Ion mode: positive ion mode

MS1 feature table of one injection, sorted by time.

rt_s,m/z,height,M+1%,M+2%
930,705.476,1.7e1,-,-
930,698.655,1.6e1,-,-
930,706.725,1.3e1,-,-
930,576.553,4.9e1,-,-
930,609.616,2.4e1,-,-
930,494.807,2.3e1,-,-
930,542.555,2.0e1,-,-
930,301.141,1.5e1,-,-
931,646.623,3.5e1,-,-
931,563.536,2.8e1,-,-
931,284.913,2.7e1,-,-
931,480.451,2.1e1,-,-
931,514.533,1.8e1,-,-
931,125.973,1.0e1,-,-
931,582.586,3.7e1,-,-
931,591.572,2.8e1,-,-
931,678.687,2.7e1,-,-
931,593.592,2.6e1,-,-
931,572.526,2.6e1,-,-
931,112.093,1.7e1,-,-
931,700.676,1.7e1,-,-
931,101.967,1.3e1,-,-
931,516.458,1.1e1,-,-
932,146.983,3.2e1,-,-
932,494.466,2.8e1,-,-
932,577.555,2.4e1,-,-
932,537.514,2.1e1,-,-
932,549.521,2.1e1,-,-
932,586.535,2.1e1,-,-
932,671.636,1.7e1,-,-
932,483.473,1.0e1,-,-
932,728.723,1.0e1,-,-
932,243.885,5.2e1,-,-
932,592.573,4.1e1,-,-
932,648.644,4.1e1,-,-
932,142.992,3.8e1,-,-
932,608.601,3.5e1,-,-
932,690.682,2.4e1,-,-
932,140.961,2.0e1,-,-
932,558.497,1.5e1,-,-
932,928.235,1.3e1,-,-
932,443.332,1.2e1,-,-
932,224.991,1.0e1,-,-
933,590.564,4.8e1,-,-
933,645.626,2.4e1,-,-
933,619.610,2.4e1,-,-
933,102.129,1.7e1,-,-
933,693.678,1.5e1,-,-
933,182.187,1.3e1,-,-
933,399.305,1.2e1,-,-
933,604.573,4.5e1,57,-
933,526.531,4.0e1,-,-
933,534.509,3.5e1,-,-
933,749.505,1.6e1,-,-
933,167.986,1.5e1,-,-
934,594.589,5.2e1,-,-
934,427.296,3.0e1,-,-
934,551.529,2.6e1,-,-
934,593.582,2.5e1,-,-
934,680.698,1.4e1,-,-
934,712.681,1.4e1,-,-
934,455.267,1.3e1,-,-
934,565.555,3.5e1,-,-
934,652.671,2.9e1,-,-
934,555.569,2.4e1,-,-
934,714.694,1.6e1,-,-
934,625.659,1.6e1,-,-
934,661.630,1.6e1,-,-
935,618.590,4.7e1,-,-
935,575.533,2.3e1,-,-
935,103.958,2.0e1,-,-
935,661.459,1.4e1,-,-
935,109.522,1.1e1,-,-
935,559.491,1.0e1,-,-
935,606.600,4.9e1,-,-
935,632.605,3.3e1,64,-
935,140.966,2.4e1,-,-
935,658.613,2.2e1,-,-
935,112.087,2.1e1,-,-
935,486.496,1.6e1,-,-
935,643.596,1.3e1,-,-
935,490.446,1.2e1,-,-
935,185.989,1.1e1,-,-
936,618.600,4.4e1,-,-
936,427.303,4.3e1,-,-
936,554.562,4.1e1,-,-
936,512.525,3.4e1,-,-
936,482.469,2.3e1,-,-
936,100.957,2.3e1,-,-
936,494.815,1.8e1,-,-
936,304.892,1.3e1,-,-
936,687.670,1.2e1,-,-
936,136.022,1.0e1,-,-
936,592.583,5.1e1,-,-
936,567.576,3.1e1,-,-
936,528.548,2.2e1,-,-
936,521.497,1.9e1,-,-
936,167.989,1.7e1,-,-
936,156.988,1.2e1,-,-
936,246.874,1.1e1,-,-
